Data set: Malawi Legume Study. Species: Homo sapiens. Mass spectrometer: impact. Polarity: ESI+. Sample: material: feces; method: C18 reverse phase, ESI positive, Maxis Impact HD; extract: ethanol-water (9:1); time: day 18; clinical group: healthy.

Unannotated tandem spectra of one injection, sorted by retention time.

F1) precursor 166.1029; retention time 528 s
81.033:24
84.043:24
123.078:24
124.087:999
124.110:30
125.081:50
136.994:33
148.083:90

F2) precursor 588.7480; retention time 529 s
81.031:999
117.089:512
175.132:436
186.123:418
215.146:483
244.169:431
267.177:312
273.184:312
313.195:333
426.909:222

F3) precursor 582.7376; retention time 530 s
81.031:439
117.090:999
157.093:280
175.134:341
184.889:378
229.138:366
244.162:292
282.281:347
360.275:292
447.307:280

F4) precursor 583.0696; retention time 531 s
81.030:705
117.092:999
175.134:455
180.050:321
186.126:616
233.170:437
273.192:348
496.307:339
514.787:392
581.261:500

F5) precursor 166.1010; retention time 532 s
84.044:55
102.091:22
107.054:23
124.087:799
125.070:67
125.092:44
133.975:30
148.088:169
150.062:21
166.098:999

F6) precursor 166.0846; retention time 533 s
84.043:47
107.065:28
109.075:23
124.087:999
125.072:36
125.090:74
148.088:109
150.065:37
151.010:31
154.918:24

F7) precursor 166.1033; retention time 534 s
83.063:22
84.047:28
107.062:42
121.983:34
123.053:21
123.087:31
124.087:999
125.071:170
148.088:42

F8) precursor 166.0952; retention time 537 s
84.045:29
95.050:18
124.059:38
124.087:791
125.087:102
126.075:20
140.087:22
148.087:74
149.057:20
166.098:999

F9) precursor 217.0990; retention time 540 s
80.950:999
82.938:267
90.973:267
107.963:372
134.080:209
135.920:279
157.079:325
175.103:244
176.100:221

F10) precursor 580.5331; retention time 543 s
87.045:305
90.978:148
264.268:151
282.274:268
284.914:128
295.892:123
300.290:194
563.543:183
578.660:157
580.536:999

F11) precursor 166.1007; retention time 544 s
84.044:47
107.062:74
123.085:29
124.087:999
125.079:66
126.070:30
148.086:172
149.088:28
149.108:43
150.100:27

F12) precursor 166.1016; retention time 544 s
81.046:36
107.055:38
121.079:24
124.087:999
125.074:82
125.088:109
148.089:80
149.083:28

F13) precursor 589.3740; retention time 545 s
87.042:47
95.087:30
158.966:41
184.889:44
341.193:25
461.311:27
586.412:27
587.467:44
587.547:999
587.705:26

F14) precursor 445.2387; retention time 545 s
82.942:118
90.975:206
107.963:133
149.031:93
284.808:103
338.331:90
412.480:95
443.197:176
443.339:999
445.238:859

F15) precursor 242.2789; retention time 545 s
85.101:240
90.974:582
130.049:291
133.984:468
137.046:253
179.033:379
184.889:999
185.101:443
195.963:405
197.076:240

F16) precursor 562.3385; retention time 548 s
158.964:247
226.949:233
282.280:501
310.313:483
429.336:233
559.375:999
559.507:536
560.382:342
560.513:290
562.332:543

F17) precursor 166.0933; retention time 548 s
83.062:21
84.044:61
85.029:38
97.070:27
123.094:48
124.087:999
125.074:57
125.087:103
148.085:79

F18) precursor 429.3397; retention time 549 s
90.976:344
147.035:100
151.076:107
158.963:152
226.951:551
383.257:116
426.414:119
427.180:143
427.241:189
427.304:999

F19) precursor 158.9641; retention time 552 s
90.958:161
90.976:999
132.992:72

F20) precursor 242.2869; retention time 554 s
90.975:91
107.969:57
160.103:67
179.981:91
184.888:153
184.977:53
195.980:79
213.982:139
228.115:57
242.286:999

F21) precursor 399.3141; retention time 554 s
165.163:407
184.890:999
192.063:407
211.087:474
226.952:712
232.069:678
284.815:694
331.092:440
382.404:559
397.184:491

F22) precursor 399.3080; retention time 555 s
80.943:58
90.978:113
169.048:62
184.886:207
232.881:83
284.818:85
314.102:64
341.160:62
397.300:74
399.311:999

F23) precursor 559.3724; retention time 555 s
90.975:319
107.976:431
158.963:732
216.918:474
226.954:629
284.817:336
538.507:336
556.530:999
557.489:698
557.529:517

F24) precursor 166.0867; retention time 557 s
84.044:48
107.063:36
120.081:24
124.087:999
125.059:24
125.085:96
148.086:85
150.068:25

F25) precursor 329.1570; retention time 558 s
87.979:142
90.977:328
148.086:139
158.963:533
192.901:91
207.115:107
213.991:132
231.125:139
283.148:120
329.155:999

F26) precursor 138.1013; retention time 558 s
96.080:123
97.071:90
118.065:43
123.066:71
138.102:999

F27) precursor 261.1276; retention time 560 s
90.976:999
126.025:309
148.082:195
158.961:171
191.017:138
192.073:219
219.121:195
259.073:146

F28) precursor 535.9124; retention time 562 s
233.028:111
262.252:999
280.264:217
282.282:325
299.302:146
501.483:154
518.497:528
519.501:300
533.376:171
534.410:114

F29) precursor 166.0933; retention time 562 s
81.041:51
83.059:40
84.046:27
124.064:59
124.087:999
125.084:173
148.087:88
149.050:31
149.084:51
150.069:45

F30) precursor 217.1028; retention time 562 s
80.949:168
90.958:34
90.975:98
125.082:27
133.931:27
136.088:41
149.073:34
158.084:27
173.069:34
217.106:999

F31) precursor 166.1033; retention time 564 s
107.060:39
119.140:31
124.056:22
124.088:999
125.043:24
125.073:149
148.084:92
164.089:24

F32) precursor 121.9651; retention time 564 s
95.065:168
107.061:118
121.966:999

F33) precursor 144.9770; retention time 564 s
121.966:999
122.970:27
123.963:36
131.964:180

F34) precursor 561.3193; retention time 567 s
90.979:165
158.962:143
262.254:85
282.275:115
457.275:79
545.529:75
558.498:107
559.379:999
559.515:618
561.324:737

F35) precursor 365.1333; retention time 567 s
90.977:331
158.964:250
162.998:48
174.079:67
184.890:82
207.092:46
213.035:46
216.120:48
226.951:60
365.132:999

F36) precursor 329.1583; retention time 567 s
90.976:270
148.089:103
158.966:149
203.070:76
207.123:225
255.119:176
283.119:80
283.157:82
327.210:87
329.156:999

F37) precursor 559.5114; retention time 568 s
87.044:132
137.104:95
163.007:135
195.097:108
556.332:106
556.388:156
557.266:156
557.302:161
557.435:103
559.519:999

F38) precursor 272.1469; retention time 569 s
101.071:89
135.003:122
149.071:165
183.094:92
215.098:106
230.141:563
231.124:219
231.151:130
270.296:160
272.151:999

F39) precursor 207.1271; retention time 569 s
103.949:71
107.056:77
124.085:180
126.075:71
136.114:77
148.088:367
150.064:346
150.130:77
165.115:999
166.097:243

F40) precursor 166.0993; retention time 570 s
83.059:30
84.043:72
107.059:22
124.087:872
125.075:57
125.087:57
125.114:21
166.098:999

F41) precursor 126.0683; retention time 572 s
83.060:47
84.043:114
85.044:80
124.087:87
126.066:999

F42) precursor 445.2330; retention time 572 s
93.070:95
123.042:107
147.116:88
195.970:119
263.957:97
331.946:121
333.108:100
443.224:173
443.278:145
443.332:999

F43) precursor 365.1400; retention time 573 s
90.977:804
158.966:675
222.981:113
226.952:999
228.957:207
273.325:113
287.197:101
324.030:109
363.173:211
363.217:289

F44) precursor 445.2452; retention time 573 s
179.069:114
195.970:159
226.952:89
341.200:76
442.735:80
442.951:76
443.233:256
443.296:254
443.335:821
445.243:999

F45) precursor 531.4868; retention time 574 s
90.976:58
101.070:55
158.966:216
226.951:177
245.018:52
321.156:57
321.860:67
529.361:61
529.409:79
531.487:999

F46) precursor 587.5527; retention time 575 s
123.041:77
158.968:64
184.888:66
195.971:124
235.966:86
496.892:96
584.058:106
584.400:163
585.037:66
587.548:999

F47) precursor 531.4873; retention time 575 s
90.976:102
101.075:23
157.092:24
158.965:47
195.970:29
197.077:25
226.912:26
226.952:179
529.376:42
531.488:999

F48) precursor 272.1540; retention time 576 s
124.963:142
132.099:87
137.091:87
225.043:96
230.142:859
230.981:107
231.123:139
270.283:380
270.310:168
272.151:999

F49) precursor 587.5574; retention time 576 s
145.007:51
148.011:51
195.968:138
235.960:54
454.963:50
496.931:58
584.394:83
585.435:70
585.554:54
587.550:999

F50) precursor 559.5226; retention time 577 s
158.965:999
184.886:419
226.951:481
261.173:419
352.894:740
448.933:407
469.317:407
515.320:506
556.385:617
556.560:395

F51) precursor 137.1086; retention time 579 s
92.049:51
122.081:71
137.108:999

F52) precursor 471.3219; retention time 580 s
90.063:576
90.978:677
183.888:576
199.002:491
221.085:559
234.017:677
319.104:508
337.074:542
469.316:999
469.813:610

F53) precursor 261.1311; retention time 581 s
90.974:230
126.026:146
128.062:41
163.090:37
176.122:60
192.022:56
204.052:39
209.013:41
219.112:43
261.132:999

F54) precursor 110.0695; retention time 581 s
106.015:184
110.072:999

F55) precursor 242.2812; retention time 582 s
87.977:80
90.956:114
90.977:201
107.967:166
131.065:83
155.060:121
175.032:111
201.132:73
213.980:160
242.283:999

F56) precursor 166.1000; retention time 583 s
85.061:24
111.093:20
123.081:25
124.087:709
125.074:35
125.090:38
139.858:21
148.087:69
149.091:53
166.097:999

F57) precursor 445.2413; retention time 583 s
90.978:88
148.008:142
179.066:127
226.955:142
399.242:190
399.940:119
400.240:125
443.229:136
443.335:579
445.241:999

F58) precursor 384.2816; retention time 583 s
80.949:541
90.975:564
152.014:446
183.060:482
190.019:541
248.968:399
287.248:376
341.195:635
382.270:611
384.287:999

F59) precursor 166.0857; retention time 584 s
82.940:27
83.058:29
84.044:38
108.003:29
124.087:999
125.073:71
148.086:45

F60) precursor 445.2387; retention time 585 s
123.080:58
195.974:106
263.955:134
367.228:56
394.984:54
399.249:76
399.928:69
443.264:53
443.342:535
445.239:999

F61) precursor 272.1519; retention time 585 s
85.099:87
132.984:90
148.086:167
149.069:184
230.139:892
231.133:261
232.123:90
234.159:90
268.761:110
272.151:999

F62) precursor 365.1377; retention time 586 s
90.976:304
158.965:96
165.088:42
175.803:62
218.918:57
226.953:170
243.109:41
277.174:52
322.241:41
365.136:999

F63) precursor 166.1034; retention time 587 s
84.045:81
85.075:28
107.061:23
111.091:22
124.058:37
124.087:999
125.093:83
138.092:26
148.086:48
149.084:39

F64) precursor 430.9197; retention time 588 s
90.977:298
158.965:424
194.949:107
226.951:999
297.132:126
387.296:154
427.300:115
428.308:331
429.277:488
429.310:373

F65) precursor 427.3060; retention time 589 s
90.977:171
91.978:69
109.014:69
226.954:124
342.268:76
421.680:78
425.217:102
425.248:164
425.447:240
427.303:999

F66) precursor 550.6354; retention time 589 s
151.939:98
158.961:101
243.936:121
252.131:95
263.964:144
264.264:95
345.153:191
346.158:98
547.525:124
550.635:999

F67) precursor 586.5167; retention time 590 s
195.975:650
217.085:330
283.115:443
304.016:368
358.987:358
543.361:415
582.855:594
583.909:358
584.407:320
586.510:999

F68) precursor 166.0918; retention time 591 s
84.045:90
85.040:21
107.061:33
110.091:27
122.081:31
122.971:31
124.087:999
125.085:129
148.090:133
149.085:21

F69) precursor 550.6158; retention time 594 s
80.950:707
215.155:804
230.149:950
237.112:804
241.119:707
342.023:731
343.220:901
413.195:877
466.969:658
547.278:999

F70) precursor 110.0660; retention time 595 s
97.007:999

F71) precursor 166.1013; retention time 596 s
83.060:80
111.066:20
120.962:17
124.087:799
125.069:76
138.101:17
148.091:19
149.089:17
166.098:999

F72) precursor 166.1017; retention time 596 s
83.057:27
84.045:58
85.038:18
123.042:22
124.087:813
125.073:59
125.088:42
126.073:21
148.090:59
166.098:999

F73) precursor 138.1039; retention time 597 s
83.061:46
138.103:999

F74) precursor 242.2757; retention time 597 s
90.977:634
97.101:512
107.967:804
122.025:609
162.067:585
173.991:804
175.040:926
182.046:634
195.948:682
195.971:999

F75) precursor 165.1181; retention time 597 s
80.947:40
83.060:35
96.080:56
107.059:78
116.948:38
123.082:51
124.087:999
125.095:67
145.946:53
148.088:136

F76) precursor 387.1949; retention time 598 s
90.978:243
168.042:211
170.032:173
184.894:162
235.024:248
252.876:205
341.198:340
371.232:162
385.187:373
385.257:999

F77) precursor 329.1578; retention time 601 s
90.976:359
95.043:86
137.064:72
158.959:107
207.120:126
255.121:137
283.153:86
327.163:91
327.199:129
329.159:999

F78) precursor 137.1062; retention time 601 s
95.063:112
114.053:97
119.058:81
137.107:999

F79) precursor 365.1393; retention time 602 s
90.976:168
158.961:73
159.964:48
226.948:149
295.897:69
296.061:44
305.159:41
363.075:47
363.192:48
365.138:999

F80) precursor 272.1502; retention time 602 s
123.115:60
146.062:62
148.089:169
165.016:60
177.040:66
213.114:68
214.096:98
230.136:668
270.319:120
272.150:999

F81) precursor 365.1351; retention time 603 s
90.977:150
111.088:38
158.964:92
169.045:39
226.950:89
237.109:83
241.043:36
363.213:99
363.245:83
365.138:999

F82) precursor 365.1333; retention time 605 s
90.978:248
158.964:119
164.074:51
181.088:49
226.952:212
248.230:54
363.126:55
363.163:58
363.210:54
365.138:999

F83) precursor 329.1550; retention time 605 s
90.975:426
137.055:124
149.060:153
158.967:118
166.097:92
191.012:130
255.116:109
283.157:147
286.991:92
329.159:999

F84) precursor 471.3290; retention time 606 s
87.045:50
87.965:54
117.089:50
123.041:75
147.013:48
148.007:66
191.028:82
274.080:54
337.097:197
471.329:999

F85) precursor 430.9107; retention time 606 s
90.978:309
158.962:197
226.950:999
227.959:78
233.032:62
295.014:50
295.888:92
428.305:228
429.216:52
429.290:332

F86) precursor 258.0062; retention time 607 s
87.979:105
90.977:999
107.967:78
147.017:298
148.009:84
155.964:251
172.998:130
190.021:502
198.033:99
214.145:90

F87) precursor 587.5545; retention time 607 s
90.975:108
149.094:92
195.978:103
235.967:132
328.944:100
359.121:98
455.226:111
494.900:198
585.470:130
587.552:999

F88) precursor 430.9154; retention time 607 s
90.977:250
128.023:98
158.963:288
184.994:79
198.962:98
226.951:999
363.079:81
428.298:133
429.281:516
429.317:345

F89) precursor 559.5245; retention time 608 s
102.079:60
158.963:63
176.792:63
183.071:92
226.951:80
295.909:90
337.906:63
557.283:112
557.503:83
559.518:999

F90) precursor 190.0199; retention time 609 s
87.977:483
104.007:999
105.007:222
122.015:83
122.086:61
124.089:77
147.018:130
148.013:101
149.018:70
174.087:75

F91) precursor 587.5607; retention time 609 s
158.962:377
235.964:986
253.015:451
253.928:500
263.960:986
368.953:694
494.892:999
553.337:475
581.571:426
585.458:377

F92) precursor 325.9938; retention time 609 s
87.977:140
90.977:999
105.003:78
158.965:414
190.901:103
191.020:78
192.005:64
195.960:101
209.095:75
213.986:69

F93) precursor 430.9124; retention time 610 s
90.974:266
158.963:248
226.952:999
228.945:70
288.097:67
362.926:65
428.280:67
428.316:99
429.282:243
429.320:160

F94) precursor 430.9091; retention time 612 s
80.948:75
90.977:254
158.944:62
158.966:214
226.950:999
365.185:59
428.249:67
428.307:150
429.213:60
429.286:316

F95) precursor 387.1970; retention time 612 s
123.040:58
168.035:99
169.029:124
195.973:73
255.119:80
341.197:64
385.184:148
385.249:126
385.289:116
387.199:999

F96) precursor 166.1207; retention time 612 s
82.025:26
83.062:21
84.043:49
84.082:27
107.062:87
123.090:54
124.088:999
125.072:116
138.100:31
148.081:30

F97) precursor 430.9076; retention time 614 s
90.974:152
158.963:174
195.970:120
216.922:94
226.950:999
279.116:75
362.917:87
428.306:164
429.214:75
429.284:615

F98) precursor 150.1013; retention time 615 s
80.946:110
91.052:105
108.055:49
118.059:41
133.079:136
136.100:79
150.102:999

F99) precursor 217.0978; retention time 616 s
80.949:999
90.978:895
118.159:250
137.850:187
162.089:260
170.959:229
175.103:219
186.090:239
215.085:187

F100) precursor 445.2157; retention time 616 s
195.969:94
197.079:110
263.959:155
303.941:91
317.997:110
331.940:161
333.968:113
399.235:219
443.218:298
443.328:999
